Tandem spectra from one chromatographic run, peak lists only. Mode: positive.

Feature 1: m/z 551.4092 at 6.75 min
# 30-100%
374.267; 374.768
# 5-30%
131.005; 197.126; 319.202; 337.213; 338.219; 375.271
# 0-5%
206.127; 394.780

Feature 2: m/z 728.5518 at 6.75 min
# 30-100%
374.268; 377.275
# 5-30%
337.214; 374.769; 375.270; 378.279; 551.409; 551.911
# 0-5%
552.412

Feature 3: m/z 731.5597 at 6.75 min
# 30-100%
377.276
# 5-30%
337.214; 374.267; 374.769; 378.280; 551.410; 551.912
# 0-5%
379.281

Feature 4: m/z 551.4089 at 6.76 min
# 30-100%
374.268; 374.768
# 5-30%
206.132; 337.212; 375.274

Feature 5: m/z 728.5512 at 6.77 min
# 30-100%
374.268; 377.275
# 5-30%
337.215; 374.768; 378.278; 551.408; 551.910; 552.413

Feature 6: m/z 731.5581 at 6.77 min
# 30-100%
377.275
# 5-30%
184.078; 337.215; 374.267; 374.768; 378.278; 379.285; 551.405; 551.912

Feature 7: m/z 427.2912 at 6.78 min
# 30-100%
427.292
# 5-30%
85.031
# 0-5%
144.106; 147.006; 161.050; 191.187; 256.152; 337.204; 356.195; 425.296

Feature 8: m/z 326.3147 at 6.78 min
# 30-100%
326.315
# 5-30%
81.074; 95.089; 109.106; 137.136; 309.278
# 0-5%
165.034; 217.195; 307.268; 310.323

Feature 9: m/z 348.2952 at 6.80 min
# 30-100%
348.295
# 0-5%
86.100; 131.985; 133.082; 178.020; 238.108; 333.297; 341.284; 346.147; 346.349

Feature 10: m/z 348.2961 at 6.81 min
# 30-100%
348.296
# 0-5%
81.073; 83.084; 145.018; 149.138; 177.025; 303.189; 320.220; 333.308; 335.194

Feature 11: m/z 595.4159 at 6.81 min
# 30-100%
317.185; 335.196
# 5-30%
318.195; 335.130; 336.198; 337.201; 339.302
# 0-5%
353.207

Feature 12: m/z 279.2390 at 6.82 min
# 30-100%
81.074; 95.089; 109.104; 123.122; 279.239
# 5-30%
124.124; 135.124; 137.138; 163.114; 223.178

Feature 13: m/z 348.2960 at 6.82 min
# 30-100%
348.296
# 0-5%
81.076; 119.982; 149.134; 267.264; 303.195; 308.183; 321.177; 329.293; 343.880

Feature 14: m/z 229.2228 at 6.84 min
# 30-100%
229.223
# 5-30%
75.047; 89.062; 103.080; 117.090; 131.112; 209.196
# 0-5%
85.070; 101.102; 204.072

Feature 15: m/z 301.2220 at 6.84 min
# 30-100%
301.220
# 5-30%
85.104; 97.105; 109.105; 127.111; 151.026; 180.069; 255.245
# 0-5%
81.067; 253.255

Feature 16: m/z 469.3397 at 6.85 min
# 30-100%
469.340
# 5-30%
155.013; 294.318; 369.238; 369.291; 466.326; 467.327
# 0-5%
182.096; 223.171; 371.289

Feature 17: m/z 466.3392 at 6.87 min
# 30-100%
294.320; 466.341
# 5-30%
89.066; 155.015; 224.071; 292.307; 295.327; 297.091; 299.083; 392.309

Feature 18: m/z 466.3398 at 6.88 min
# 30-100%
466.342
# 5-30%
292.305; 294.280; 294.327; 295.328; 312.340; 392.304; 448.336; 464.284; 464.326

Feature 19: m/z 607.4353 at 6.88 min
# 30-100%
165.097
# 5-30%
137.098; 159.038; 166.100; 264.278; 403.226; 431.313; 431.402; 432.394; 462.311

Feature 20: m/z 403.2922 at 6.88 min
# 30-100%
403.295
# 5-30%
122.031; 130.997; 184.079; 187.150; 295.123; 302.679; 338.113; 360.125; 394.203

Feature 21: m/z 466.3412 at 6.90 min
# 30-100%
294.327; 466.340
# 5-30%
155.015; 295.327; 312.334; 313.279; 345.214; 392.292; 448.323; 464.315

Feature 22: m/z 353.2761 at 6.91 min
# 30-100%
353.274
# 5-30%
125.135; 149.021; 158.109; 163.134; 331.317; 335.298; 338.307; 341.185; 351.294

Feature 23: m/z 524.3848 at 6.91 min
# 30-100%
184.080; 524.383
# 5-30%
104.110; 106.055; 125.003; 185.084; 341.315
# 0-5%
506.369

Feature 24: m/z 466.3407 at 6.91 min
# 30-100%
294.322; 466.342
# 5-30%
173.030; 243.238; 284.106; 295.325; 312.334; 321.724; 449.336; 464.328

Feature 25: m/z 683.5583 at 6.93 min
# 30-100%
353.276
# 5-30%
350.269; 350.770; 354.279; 515.411
# 0-5%
231.150; 515.913

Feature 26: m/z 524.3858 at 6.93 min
# 30-100%
104.110; 184.079; 524.386
# 5-30%
125.004; 341.316; 506.377

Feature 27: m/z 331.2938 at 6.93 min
# 30-100%
239.245; 313.283
# 5-30%
81.072; 83.088; 85.104; 95.089; 123.120; 240.248; 257.258; 314.285

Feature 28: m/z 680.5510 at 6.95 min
# 30-100%
353.276
# 5-30%
231.151; 350.268; 350.770; 354.279; 515.410
# 0-5%
515.912

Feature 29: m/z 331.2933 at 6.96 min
# 30-100%
239.244; 313.281
# 5-30%
81.072; 85.104; 95.088; 109.105; 123.120; 240.248; 257.255; 314.285

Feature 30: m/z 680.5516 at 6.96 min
# 30-100%
353.276
# 5-30%
231.151; 350.267; 350.770; 354.280; 515.411; 515.911

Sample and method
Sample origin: Homo sapiens
Mass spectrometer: impact
Method: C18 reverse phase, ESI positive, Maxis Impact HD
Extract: ethanol-water (9:1)
Time: day 12
Material: feces
Clinical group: healthy
Project: Malawi Legume Study
Keywords: Stool, metabolomics
